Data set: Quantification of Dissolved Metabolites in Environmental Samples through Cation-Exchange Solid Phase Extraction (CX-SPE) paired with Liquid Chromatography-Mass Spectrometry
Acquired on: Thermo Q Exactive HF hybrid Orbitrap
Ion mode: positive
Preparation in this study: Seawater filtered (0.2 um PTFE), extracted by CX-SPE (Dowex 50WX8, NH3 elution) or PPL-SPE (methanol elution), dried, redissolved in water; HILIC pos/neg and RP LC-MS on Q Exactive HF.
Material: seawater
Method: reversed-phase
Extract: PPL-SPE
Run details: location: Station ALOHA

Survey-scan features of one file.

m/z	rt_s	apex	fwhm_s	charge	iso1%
102.034	37	2.5e8	1	-	-
123.041	38	6.0e8	1	1	4
151.035	38	5.2e8	2	1	1
164.067	38	1.8e8	1	1	7
265.016	38	1.4e8	1	1	21
167.013	38	1.2e8	2	1	5
180.073	38	8.1e7	1	1	2
124.041	38	8.0e7	1	1	5
125.986	38	6.8e7	2	-	-
152.036	38	6.6e7	2	1	8
214.090	38	6.0e7	2	1	10
110.009	38	5.8e7	2	1	4
97.992	38	4.4e7	2	-	-
139.018	38	3.8e7	1	-	-
262.050	38	3.0e7	1	1	7
174.527	38	2.8e7	1	2	18
215.994	38	2.3e7	1	-	-
165.068	38	2.2e7	1	1	10
143.040	38	1.8e7	2	-	-
188.062	38	1.8e7	1	2	18
211.004	38	1.6e7	1	2	34
158.003	38	1.6e7	2	-	-
111.040	38	1.4e7	1	-	-
145.035	38	1.3e7	2	-	-
280.993	38	1.2e7	1	1	10
223.989	38	1.2e7	1	1	22
118.065	38	1.1e7	1	1	7
182.516	38	1.0e7	1	-	-
181.072	38	9.9e6	1	-	-
90.526	38	9.2e6	2	-	-
217.989	38	7.2e6	2	-	-
111.010	38	6.7e6	2	-	-
173.030	38	6.7e6	2	-	-
239.967	38	6.2e6	1	-	-
175.526	38	5.8e6	1	-	-
243.989	38	5.6e6	1	-	-
130.008	38	5.5e6	2	-	-
323.091	38	5.2e6	2	-	-
278.027	38	5.0e6	1	-	-
199.030	38	4.2e6	2	-	-
